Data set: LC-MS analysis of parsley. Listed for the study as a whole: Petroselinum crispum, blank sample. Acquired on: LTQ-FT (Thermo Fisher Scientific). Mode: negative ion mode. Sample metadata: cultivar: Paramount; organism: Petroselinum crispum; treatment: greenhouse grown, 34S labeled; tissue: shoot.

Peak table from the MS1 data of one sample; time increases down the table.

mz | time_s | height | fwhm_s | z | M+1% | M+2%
857.3097 | 2732 | 3.2e4 | 10 | 1 | 42 | -
465.1984 | 2732 | 3.0e4 | 12 | 1 | 27 | -
849.3421 | 2732 | 3.0e4 | 17 | 1 | 39 | -
526.1999 | 2732 | 2.5e4 | 19 | - | - | -
897.1952 | 2732 | 2.2e4 | 15 | 1 | 55 | -
599.2567 | 2732 | 2.0e4 | 12 | - | - | -
450.1049 | 2732 | 1.7e4 | 10 | - | - | -
895.3819 | 2732 | 1.7e4 | 14 | - | - | -
345.1561 | 2734 | 5.9e4 | 15 | 1 | 16 | -
913.2636 | 2734 | 5.4e4 | 8 | 1 | 35 | -
877.3720 | 2734 | 4.8e4 | 10 | - | - | -
927.2782 | 2734 | 4.7e4 | 10 | 1 | 42 | -
1227.3087 | 2734 | 4.3e4 | 10 | 1 | 53 | -
1295.4871 | 2734 | 3.4e4 | 10 | 1 | 79 | -
933.4349 | 2734 | 3.1e4 | 10 | 1 | 52 | -
882.2685 | 2734 | 2.8e4 | 22 | - | - | -
1105.2341 | 2734 | 2.8e4 | 13 | 1 | 55 | -
935.4137 | 2734 | 2.4e4 | 15 | - | - | -
897.3620 | 2734 | 2.1e4 | 10 | - | - | -
327.1457 | 2734 | 1.8e4 | 15 | - | - | -
741.2630 | 2734 | 1.7e4 | 8 | - | - | -
837.2467 | 2734 | 1.6e4 | 13 | - | - | -
633.2413 | 2736 | 8.2e4 | 15 | 1 | 31 | -
995.3057 | 2736 | 6.6e4 | 10 | - | - | -
659.1841 | 2736 | 3.8e4 | 13 | 1 | 38 | -
589.2511 | 2736 | 3.1e4 | 15 | - | - | -
617.1733 | 2736 | 2.8e4 | 15 | - | - | -
862.2055 | 2736 | 2.7e4 | 13 | - | - | -
1065.4059 | 2736 | 2.7e4 | 13 | 1 | 45 | -
863.2926 | 2736 | 2.6e4 | 15 | - | - | -
1243.3613 | 2736 | 2.4e4 | 15 | 1 | 80 | 34
915.2802 | 2736 | 2.4e4 | 8 | 1 | 31 | -
477.1621 | 2736 | 2.4e4 | 13 | - | - | -
947.4137 | 2736 | 2.2e4 | 15 | 1 | 42 | -
480.4651 | 2736 | 2.2e4 | 8 | - | - | -
877.3005 | 2736 | 2.1e4 | 10 | 1 | 40 | -
827.2634 | 2736 | 2.1e4 | 19 | - | - | -
525.1835 | 2736 | 1.9e4 | 13 | - | - | -
937.2840 | 2736 | 1.8e4 | 13 | 1 | 82 | -
1091.3479 | 2736 | 1.8e4 | 10 | 1 | 50 | -
1127.3122 | 2738 | 4.1e4 | 15 | 1 | 69 | -
1333.4677 | 2738 | 3.8e4 | 11 | 1 | 63 | 29
1097.3030 | 2738 | 3.6e4 | 13 | 1 | 55 | -
1029.2752 | 2738 | 3.1e4 | 15 | 1 | 33 | -
1027.2963 | 2738 | 2.1e4 | 15 | 1 | 55 | -
573.1839 | 2738 | 1.9e4 | 13 | - | - | -
985.3214 | 2738 | 1.8e4 | 15 | 1 | 59 | -
843.2298 | 2740 | 7.0e4 | 15 | 1 | 46 | -
1045.3421 | 2740 | 6.2e4 | 13 | 1 | 69 | -
1071.2869 | 2740 | 5.5e4 | 15 | 1 | 46 | -
705.1901 | 2740 | 5.4e4 | 17 | 1 | 45 | -
651.1577 | 2740 | 5.2e4 | 15 | 1 | 34 | -
1117.2919 | 2740 | 4.8e4 | 15 | 1 | 50 | 19
413.0976 | 2740 | 3.2e4 | 17 | - | - | -
176.2523 | 2740 | 2.4e4 | 13 | - | - | -
823.2217 | 2740 | 2.3e4 | 17 | - | - | -
469.1133 | 2740 | 1.8e4 | 13 | - | - | -
885.3043 | 2740 | 1.8e4 | 15 | 1 | 43 | -
442.0201 | 2740 | 1.7e4 | 28 | - | - | -
920.2483 | 2740 | 1.7e4 | 15 | - | - | -
1223.2988 | 2742 | 8.4e4 | 13 | 1 | 57 | 27
621.1473 | 2742 | 6.9e4 | 15 | 1 | 32 | -
1281.3418 | 2742 | 6.6e4 | 13 | 1 | 56 | -
581.6119 | 2742 | 5.2e4 | 28 | - | - | -
1371.4476 | 2742 | 4.8e4 | 15 | 1 | 58 | 28
901.2681 | 2742 | 4.8e4 | 15 | 1 | 41 | -
526.2169 | 2742 | 4.7e4 | 22 | - | - | -
470.1316 | 2742 | 4.5e4 | 13 | - | - | -
650.0335 | 2742 | 4.5e4 | 26 | - | - | -
1103.3854 | 2742 | 4.4e4 | 13 | 1 | 56 | -
736.7041 | 2742 | 3.6e4 | 43 | - | - | -
613.9187 | 2742 | 3.5e4 | 17 | - | - | -
690.6565 | 2742 | 3.4e4 | 13 | - | - | -
480.4597 | 2742 | 3.3e4 | 22 | - | - | -
552.5305 | 2742 | 3.0e4 | 28 | - | - | -
469.1160 | 2742 | 2.4e4 | 16 | - | - | -
442.0278 | 2742 | 2.2e4 | 41 | - | - | -
1087.3168 | 2742 | 2.0e4 | 13 | - | - | -
1227.8092 | 2742 | 1.7e4 | 24 | - | - | -
789.3220 | 2742 | 1.6e4 | 41 | - | - | -
829.2790 | 2745 | 8.2e4 | 16 | 1 | 43 | -
469.1455 | 2745 | 5.1e4 | 16 | - | - | -
824.1741 | 2745 | 4.7e4 | 13 | - | - | -
1175.3351 | 2745 | 4.2e4 | 13 | 1 | 54 | -
1381.2818 | 2745 | 3.7e4 | 43 | - | - | -
1105.0352 | 2745 | 2.8e4 | 24 | - | - | -
367.0986 | 2745 | 2.8e4 | 17 | - | - | -
815.2548 | 2745 | 2.4e4 | 11 | - | - | -
469.1482 | 2745 | 2.0e4 | 16 | - | - | -
469.1508 | 2745 | 1.9e4 | 18 | - | - | -
1004.5825 | 2745 | 1.9e4 | 26 | - | - | -
887.3203 | 2747 | 7.9e4 | 13 | 1 | 50 | 17
1409.4275 | 2747 | 6.0e4 | 11 | 1 | 78 | -
526.2327 | 2747 | 4.5e4 | 17 | - | - | -
933.3616 | 2747 | 4.0e4 | 11 | 1 | 63 | -
875.3202 | 2747 | 3.7e4 | 22 | 1 | 56 | -
613.9369 | 2747 | 3.4e4 | 15 | - | - | -
480.4733 | 2747 | 3.0e4 | 17 | - | - | -
1085.3398 | 2747 | 2.8e4 | 11 | - | - | -
1133.4127 | 2747 | 2.6e4 | 9 | - | - | -
1075.3721 | 2747 | 2.5e4 | 13 | 1 | 74 | -
850.0354 | 2747 | 2.5e4 | 26 | - | - | -
757.2115 | 2747 | 2.5e4 | 13 | - | - | -
941.2506 | 2747 | 2.5e4 | 17 | - | - | -
819.2570 | 2747 | 2.0e4 | 9 | - | - | -
381.0622 | 2747 | 1.8e4 | 20 | - | - | -
349.1135 | 2747 | 1.6e4 | 11 | - | - | -
1387.3472 | 2749 | 5.1e4 | 13 | 1 | 71 | -
526.2060 | 2749 | 3.7e4 | 40 | - | - | -
650.0185 | 2749 | 3.6e4 | 32 | - | - | -
613.9050 | 2749 | 3.3e4 | 11 | - | - | -
915.3528 | 2749 | 2.6e4 | 15 | 1 | 56 | -
552.5170 | 2749 | 2.5e4 | 40 | - | - | -
480.4522 | 2749 | 2.4e4 | 13 | - | - | -
939.3123 | 2749 | 2.1e4 | 11 | 1 | 65 | -
663.2679 | 2749 | 2.0e4 | 11 | - | - | -
367.1094 | 2749 | 1.8e4 | 19 | - | - | -
526.2243 | 2751 | 5.3e4 | 41 | - | - | -
613.9267 | 2751 | 4.1e4 | 24 | - | - | -
1286.3403 | 2751 | 3.9e4 | 7 | 2 | 128 | -
581.5959 | 2751 | 3.8e4 | 27 | - | - | -
690.6668 | 2751 | 3.7e4 | 18 | - | - | -
480.4668 | 2751 | 3.4e4 | 41 | - | - | -
1257.8228 | 2751 | 2.6e4 | 7 | 2 | 76 | -
1017.2903 | 2751 | 2.2e4 | 11 | - | - | -
409.2860 | 2751 | 2.2e4 | 49 | - | - | -
973.3943 | 2751 | 2.2e4 | 11 | - | - | -
920.8673 | 2751 | 2.0e4 | 26 | - | - | -
798.2132 | 2753 | 6.4e4 | 11 | 2 | 114 | -
581.5868 | 2753 | 3.0e4 | 15 | - | - | -
736.6823 | 2753 | 2.7e4 | 30 | - | - | -
690.6415 | 2753 | 2.5e4 | 20 | - | - | -
789.2986 | 2753 | 1.6e4 | 22 | - | - | -
549.2564 | 2756 | 4.2e4 | 18 | 1 | 24 | -
1453.0407 | 2756 | 2.7e4 | 24 | 3 | 147 | -
1472.3888 | 2756 | 1.8e4 | 18 | 3 | 147 | -
1316.6780 | 2758 | 4.5e4 | 24 | - | - | -
981.3267 | 2758 | 4.4e4 | 45 | - | - | -
581.6270 | 2758 | 2.5e4 | 19 | - | - | -
931.2526 | 2758 | 1.9e4 | 28 | 1 | 50 | -
1454.0448 | 2758 | 1.9e4 | 21 | - | - | -
1175.3011 | 2760 | 4.8e4 | 30 | 1 | 33 | -
1460.0616 | 2760 | 2.5e4 | 14 | - | - | -
1130.2972 | 2762 | 6.2e4 | 32 | 1 | 22 | -
626.1368 | 2762 | 5.0e4 | 30 | 1 | 31 | -
1169.3361 | 2762 | 3.3e4 | 19 | 1 | 64 | -
269.0460 | 2762 | 3.2e4 | 18 | - | - | -
1317.0109 | 2762 | 2.1e4 | 24 | - | - | -
697.1626 | 2762 | 1.7e4 | 34 | 1 | 35 | -
669.2407 | 2764 | 5.8e4 | 23 | 1 | 32 | -
581.6034 | 2764 | 3.6e4 | 17 | - | - | -
690.6488 | 2764 | 2.5e4 | 39 | - | - | -
605.1883 | 2764 | 2.5e4 | 24 | 1 | 36 | -
863.3199 | 2767 | 8.0e4 | 14 | 1 | 39 | 11
599.1177 | 2767 | 3.7e4 | 34 | 1 | 27 | 33
1061.2984 | 2767 | 3.6e4 | 17 | 2 | 102 | -
982.3298 | 2767 | 2.5e4 | 45 | 1 | 45 | -
1409.2870 | 2767 | 1.8e4 | 24 | 2 | 128 | -
1459.7283 | 2767 | 1.7e4 | 14 | - | - | -
563.1252 | 2769 | 5.7e4 | 23 | 1 | 50 | -
1343.3725 | 2769 | 4.8e4 | 21 | 2 | 106 | -
650.0239 | 2769 | 3.2e4 | 32 | - | - | -
1315.3391 | 2769 | 2.8e4 | 21 | 3 | 260 | -
841.4083 | 2769 | 2.5e4 | 15 | 1 | 35 | -
480.4568 | 2769 | 2.3e4 | 30 | - | - | -
552.5232 | 2769 | 2.1e4 | 52 | - | - | -
1460.3961 | 2769 | 2.0e4 | 15 | - | - | -
612.1544 | 2769 | 1.7e4 | 39 | - | - | -
850.0249 | 2769 | 1.6e4 | 15 | - | - | -
650.0377 | 2772 | 3.6e4 | 21 | - | - | -
909.2578 | 2772 | 3.1e4 | 12 | 1 | 45 | -
1053.3481 | 2772 | 2.8e4 | 26 | - | - | -
690.6602 | 2772 | 2.5e4 | 21 | - | - | -
895.3820 | 2772 | 2.4e4 | 12 | - | - | -
875.3205 | 2772 | 1.9e4 | 15 | - | - | -
463.2190 | 2775 | 5.0e4 | 17 | 1 | 29 | -
899.2838 | 2775 | 3.6e4 | 19 | 1 | 49 | -
563.1549 | 2775 | 3.1e4 | 30 | - | - | -
567.3394 | 2775 | 2.2e4 | 12 | - | - | -
1027.3681 | 2775 | 2.1e4 | 9 | - | - | -
1217.3572 | 2775 | 2.1e4 | 14 | 1 | 79 | -
877.2993 | 2775 | 2.0e4 | 12 | - | - | -
442.0206 | 2775 | 1.8e4 | 24 | - | - | -
112.6302 | 2775 | 1.7e4 | 21 | - | - | -
650.0527 | 2775 | 1.6e4 | 14 | - | - | -
609.1326 | 2777 | 4.3e4 | 30 | 1 | 29 | -
1073.3738 | 2777 | 3.9e4 | 14 | 1 | 38 | -
511.2404 | 2777 | 2.4e4 | 16 | - | - | -
868.2174 | 2777 | 2.1e4 | 30 | 2 | 112 | -
653.2096 | 2777 | 2.0e4 | 14 | - | - | -
1171.3518 | 2777 | 1.7e4 | 18 | 1 | 77 | -
859.2309 | 2779 | 5.5e4 | 16 | 1 | 42 | -
269.0460 | 2779 | 3.9e4 | 25 | 1 | 22 | -
709.2732 | 2779 | 2.4e4 | 15 | 1 | 35 | -
480.4841 | 2779 | 2.2e4 | 11 | - | - | -
1051.3318 | 2781 | 5.8e4 | 15 | 1 | 61 | -
831.2935 | 2781 | 5.4e4 | 13 | 1 | 34 | -
695.3501 | 2781 | 4.3e4 | 20 | 1 | 38 | -
565.2297 | 2781 | 4.1e4 | 15 | 1 | 30 | -
1173.3681 | 2781 | 4.1e4 | 15 | 1 | 84 | -
723.1419 | 2781 | 3.1e4 | 11 | - | - | -
679.1522 | 2781 | 2.5e4 | 15 | 1 | 34 | -
893.3315 | 2781 | 2.0e4 | 11 | - | - | -
581.5921 | 2781 | 2.0e4 | 24 | - | - | -
827.2054 | 2781 | 1.7e4 | 13 | - | - | -
487.1828 | 2783 | 8.5e4 | 17 | 1 | 26 | -
871.1951 | 2783 | 5.4e4 | 15 | 1 | 47 | -
1059.2816 | 2783 | 4.5e4 | 13 | 2 | 92 | -
1037.3523 | 2783 | 3.9e4 | 15 | 1 | 56 | -
609.2194 | 2783 | 3.9e4 | 17 | 1 | 52 | -
839.2263 | 2783 | 3.6e4 | 15 | 1 | 47 | -
341.1247 | 2783 | 3.3e4 | 11 | - | - | -
1341.3565 | 2783 | 3.1e4 | 13 | 2 | 133 | -
979.3110 | 2783 | 2.9e4 | 20 | 1 | 53 | -
607.2042 | 2783 | 2.5e4 | 15 | 1 | 22 | -
427.1252 | 2785 | 8.2e4 | 17 | - | - | -
781.1839 | 2785 | 7.9e4 | 19 | 1 | 36 | 12
429.1408 | 2785 | 4.5e4 | 20 | - | - | -
801.2258 | 2785 | 4.0e4 | 13 | 1 | 50 | -
769.3870 | 2785 | 3.4e4 | 36 | 1 | 42 | -
769.2561 | 2785 | 3.4e4 | 13 | 1 | 45 | -
611.1987 | 2785 | 3.4e4 | 13 | 1 | 32 | -
841.2056 | 2785 | 3.3e4 | 11 | 1 | 36 | -
859.2891 | 2785 | 3.2e4 | 19 | 1 | 51 | -
915.3156 | 2785 | 2.8e4 | 15 | 1 | 44 | -
677.3426 | 2785 | 2.8e4 | 13 | - | - | -
847.2333 | 2785 | 2.3e4 | 11 | 1 | 45 | -
597.1832 | 2785 | 1.6e4 | 13 | - | - | -
767.2259 | 2787 | 3.2e4 | 13 | - | - | -
845.3102 | 2787 | 3.0e4 | 13 | 1 | 36 | -
179.0712 | 2787 | 2.7e4 | 18 | - | - | -
1029.4202 | 2787 | 2.4e4 | 17 | 1 | 44 | -
893.4032 | 2787 | 2.4e4 | 13 | 1 | 60 | -
983.3433 | 2787 | 1.8e4 | 13 | 1 | 53 | -
465.2712 | 2790 | 5.9e4 | 18 | 1 | 31 | -
871.3248 | 2790 | 4.7e4 | 13 | 1 | 56 | -
443.1929 | 2790 | 4.3e4 | 13 | 1 | 32 | -
615.1932 | 2790 | 2.8e4 | 20 | 1 | 30 | -
1142.2968 | 2790 | 2.7e4 | 11 | 2 | 125 | -
179.0718 | 2790 | 2.7e4 | 20 | - | - | -
855.3877 | 2790 | 1.9e4 | 13 | 1 | 39 | -
847.3269 | 2790 | 1.7e4 | 13 | - | - | -
489.1985 | 2792 | 7.0e4 | 34 | 1 | 20 | -
860.2211 | 2792 | 5.2e4 | 16 | 2 | 94 | -
881.2365 | 2792 | 3.0e4 | 29 | 1 | 57 | -
1439.3765 | 2792 | 1.6e4 | 13 | 2 | 89 | -
1157.8034 | 2794 | 3.9e4 | 15 | 1 | 26 | -
767.3711 | 2794 | 3.4e4 | 23 | 1 | 32 | -
693.2779 | 2794 | 3.3e4 | 24 | 1 | 40 | -
691.2620 | 2794 | 1.8e4 | 15 | - | - | -
1203.3059 | 2796 | 8.9e4 | 19 | 1 | 52 | 21
1011.2422 | 2796 | 4.4e4 | 17 | 1 | 60 | 17
875.2258 | 2796 | 3.9e4 | 13 | 1 | 46 | -
1011.3364 | 2796 | 3.4e4 | 17 | 1 | 49 | -
656.1471 | 2796 | 3.1e4 | 15 | - | - | -
1172.3058 | 2796 | 3.0e4 | 15 | 2 | 117 | -
526.2165 | 2796 | 2.7e4 | 19 | - | - | -
1025.3147 | 2796 | 2.1e4 | 18 | 1 | 56 | -
593.2818 | 2796 | 2.0e4 | 42 | - | - | -
1454.3792 | 2796 | 1.6e4 | 13 | 2 | 156 | -
629.1281 | 2799 | 2.2e4 | 17 | - | - | -
971.3057 | 2799 | 1.7e4 | 15 | 1 | 51 | -
727.1728 | 2799 | 1.6e4 | 17 | 1 | 46 | -
591.2665 | 2801 | 6.3e4 | 17 | 1 | 27 | -
581.6335 | 2801 | 2.3e4 | 10 | - | - | -
1469.3856 | 2801 | 2.3e4 | 13 | 2 | 120 | -
526.2406 | 2801 | 2.2e4 | 11 | - | - | -
1137.3330 | 2803 | 6.6e4 | 14 | 1 | 53 | 23
1005.2531 | 2803 | 5.5e4 | 27 | 1 | 52 | 17
325.0933 | 2803 | 4.1e4 | 8 | - | - | -
1199.3482 | 2803 | 1.8e4 | 14 | 1 | 69 | -
697.3654 | 2805 | 7.1e4 | 20 | 1 | 34 | -
549.2198 | 2805 | 3.1e4 | 14 | 1 | 27 | -
703.2819 | 2805 | 3.0e4 | 12 | 1 | 42 | -
1107.3211 | 2805 | 2.7e4 | 16 | 1 | 56 | 21
650.0388 | 2805 | 2.1e4 | 17 | - | - | -
593.2091 | 2807 | 8.2e4 | 14 | 1 | 29 | -
1033.2843 | 2807 | 7.5e4 | 13 | 1 | 48 | -
939.2787 | 2807 | 3.4e4 | 13 | 1 | 39 | -
931.2162 | 2807 | 2.4e4 | 16 | 1 | 52 | -
367.1039 | 2808 | 8.5e4 | 16 | - | - | -
605.1883 | 2808 | 5.7e4 | 16 | 1 | 31 | -
901.2059 | 2808 | 3.1e4 | 16 | 1 | 48 | -
897.2686 | 2808 | 3.0e4 | 22 | 1 | 38 | -
975.2427 | 2808 | 2.5e4 | 13 | 1 | 58 | -
1229.2855 | 2810 | 6.4e4 | 10 | 1 | 64 | 25
1135.2809 | 2810 | 3.1e4 | 10 | 1 | 38 | -
651.2674 | 2810 | 2.4e4 | 27 | 1 | 37 | -
665.1195 | 2810 | 2.4e4 | 8 | - | - | -
931.4408 | 2810 | 2.3e4 | 16 | 1 | 47 | -
911.2186 | 2810 | 2.2e4 | 14 | 2 | 95 | -
1093.2697 | 2810 | 1.7e4 | 10 | 1 | 50 | -
962.2162 | 2812 | 1.9e4 | 10 | 2 | 65 | -
1331.2802 | 2812 | 1.6e4 | 10 | 1 | 114 | 47
651.1571 | 2814 | 4.7e4 | 12 | 1 | 27 | -
633.2571 | 2814 | 2.2e4 | 19 | 1 | 35 | -
487.1827 | 2814 | 2.1e4 | 21 | 1 | 26 | -
767.2048 | 2814 | 1.9e4 | 19 | - | - | -
1208.2987 | 2814 | 1.7e4 | 8 | 2 | 180 | -
1289.3057 | 2816 | 6.9e4 | 13 | 1 | 62 | 27
1223.3034 | 2816 | 3.8e4 | 11 | 2 | 120 | -
926.2246 | 2816 | 1.8e4 | 9 | 2 | 92 | -
1259.7936 | 2816 | 1.7e4 | 8 | - | - | -
1405.3553 | 2816 | 1.7e4 | 11 | 1 | 67 | -
963.2783 | 2819 | 7.6e4 | 15 | 1 | 49 | 17
1083.3581 | 2819 | 5.1e4 | 15 | 1 | 51 | -
465.2711 | 2819 | 3.1e4 | 13 | 1 | 25 | -
581.6200 | 2819 | 2.3e4 | 21 | - | - | -
1059.4310 | 2819 | 2.2e4 | 11 | - | - | -
650.0446 | 2819 | 2.1e4 | 22 | - | - | -
1013.3151 | 2819 | 1.9e4 | 29 | - | - | -
721.3686 | 2819 | 1.7e4 | 15 | 1 | 49 | -
613.9291 | 2819 | 1.6e4 | 17 | - | - | -
629.1280 | 2821 | 2.8e4 | 26 | - | - | -
1172.3078 | 2821 | 2.0e4 | 22 | 1 | 79 | -
581.5995 | 2821 | 1.7e4 | 16 | - | - | -
526.2014 | 2823 | 2.7e4 | 14 | - | - | -
639.1412 | 2823 | 2.0e4 | 20 | 1 | 45 | -
1484.3895 | 2825 | 8.2e4 | 14 | 2 | 183 | -
299.0566 | 2825 | 7.5e4 | 22 | 1 | 16 | -
565.3237 | 2825 | 6.3e4 | 14 | - | - | -
656.1471 | 2825 | 4.8e4 | 22 | 1 | 29 | -
841.4080 | 2825 | 4.7e4 | 26 | 1 | 42 | -
1469.3842 | 2825 | 2.7e4 | 16 | 2 | 128 | -
736.6892 | 2825 | 1.9e4 | 11 | - | - | -
727.1726 | 2825 | 1.9e4 | 18 | - | - | -
617.2454 | 2825 | 1.8e4 | 16 | 1 | 34 | -
517.1932 | 2825 | 1.7e4 | 17 | - | - | -
552.5243 | 2825 | 1.6e4 | 16 | - | - | -
641.1630 | 2828 | 3.9e4 | 22 | 1 | 23 | -
1187.8144 | 2828 | 3.0e4 | 16 | 1 | 33 | -
1172.8094 | 2828 | 2.7e4 | 18 | 1 | 33 | -
593.1332 | 2828 | 2.4e4 | 24 | - | - | -
1233.2577 | 2828 | 1.8e4 | 16 | 1 | 40 | -
607.3340 | 2828 | 1.6e4 | 17 | - | - | -
581.5872 | 2830 | 3.0e4 | 19 | - | - | -
783.3661 | 2830 | 2.7e4 | 54 | - | - | -
613.8941 | 2830 | 2.3e4 | 27 | - | - | -
480.4402 | 2830 | 1.9e4 | 24 | - | - | -
736.6703 | 2830 | 1.9e4 | 11 | - | - | -
1381.2214 | 2830 | 1.7e4 | 24 | - | - | -
1009.3203 | 2832 | 7.0e4 | 22 | 1 | 58 | -
621.2403 | 2832 | 4.2e4 | 15 | 1 | 29 | -
623.2558 | 2832 | 3.4e4 | 17 | 1 | 25 | -
987.3365 | 2832 | 2.0e4 | 11 | 1 | 41 | -
1067.3641 | 2832 | 1.8e4 | 15 | 1 | 58 | -
623.1620 | 2834 | 4.2e4 | 49 | 1 | 40 | -
575.2355 | 2834 | 2.5e4 | 15 | 1 | 25 | -
567.3393 | 2834 | 2.4e4 | 25 | 1 | 32 | -
1051.3684 | 2834 | 2.1e4 | 15 | 1 | 54 | -
839.1531 | 2834 | 2.0e4 | 21 | 1 | 33 | -
789.2257 | 2834 | 1.7e4 | 35 | - | - | -
1085.3732 | 2836 | 8.5e4 | 14 | 1 | 53 | 21
1073.3737 | 2836 | 5.8e4 | 13 | 1 | 51 | 14
633.1831 | 2836 | 4.0e4 | 16 | 1 | 26 | -
899.4142 | 2838 | 4.6e4 | 9 | 1 | 32 | -
547.2801 | 2838 | 3.6e4 | 14 | 1 | 21 | 22
927.4090 | 2838 | 2.9e4 | 16 | 1 | 53 | -
371.1716 | 2838 | 2.2e4 | 29 | - | - | -
447.0940 | 2838 | 1.9e4 | 16 | 1 | 24 | -
979.3115 | 2838 | 1.7e4 | 12 | 1 | 53 | -
417.2136 | 2840 | 4.6e4 | 16 | 1 | 16 | -
855.3880 | 2840 | 4.0e4 | 18 | 1 | 44 | -
835.3610 | 2840 | 3.3e4 | 11 | 1 | 42 | -
801.4135 | 2840 | 2.9e4 | 14 | 1 | 40 | -
869.2364 | 2840 | 2.2e4 | 14 | 1 | 34 | -
885.3980 | 2840 | 1.6e4 | 11 | 1 | 34 | -
911.4143 | 2842 | 9.8e4 | 12 | 1 | 40 | 13
533.0944 | 2842 | 5.5e4 | 13 | 1 | 21 | -
489.1044 | 2842 | 5.1e4 | 16 | 1 | 24 | -
811.1944 | 2842 | 3.4e4 | 14 | 1 | 30 | -
641.2093 | 2842 | 2.8e4 | 18 | 1 | 41 | -
1127.2546 | 2842 | 2.7e4 | 28 | 1 | 50 | 22
627.2298 | 2842 | 2.5e4 | 16 | 1 | 36 | -
791.2777 | 2842 | 2.2e4 | 22 | 1 | 42 | -
877.4081 | 2842 | 1.9e4 | 16 | 1 | 46 | -
983.4358 | 2842 | 1.8e4 | 12 | 1 | 43 | -
781.1837 | 2844 | 3.1e4 | 14 | 1 | 38 | -
1055.3630 | 2844 | 2.5e4 | 13 | 1 | 44 | -
526.2413 | 2844 | 2.1e4 | 24 | - | - | -
1049.2435 | 2846 | 9.5e4 | 14 | 1 | 52 | 18
1141.3644 | 2846 | 9.0e4 | 14 | 1 | 44 | 15
605.1356 | 2846 | 2.9e4 | 15 | 1 | 41 | -
1065.3117 | 2846 | 2.5e4 | 21 | - | - | -
519.2091 | 2846 | 2.5e4 | 17 | - | - | -
526.2071 | 2846 | 1.8e4 | 40 | - | - | -
1123.3527 | 2848 | 2.8e4 | 14 | 1 | 53 | -
581.6265 | 2848 | 2.6e4 | 8 | - | - | -
475.1253 | 2848 | 2.4e4 | 19 | 1 | 18 | -
413.2186 | 2848 | 2.1e4 | 22 | 1 | 27 | -
1183.2442 | 2848 | 1.7e4 | 12 | 1 | 72 | -
649.1246 | 2850 | 6.6e4 | 9 | - | - | -
699.3447 | 2850 | 5.1e4 | 16 | 1 | 38 | -
650.0523 | 2850 | 2.5e4 | 7 | - | - | -
1125.2746 | 2850 | 2.2e4 | 15 | 1 | 62 | -
613.9393 | 2850 | 2.2e4 | 9 | - | - | -
526.2345 | 2850 | 2.2e4 | 9 | - | - | -
649.1097 | 2850 | 1.8e4 | 11 | - | - | -
480.4745 | 2850 | 1.7e4 | 13 | - | - | -
1256.2932 | 2850 | 1.7e4 | 13 | 2 | 119 | -
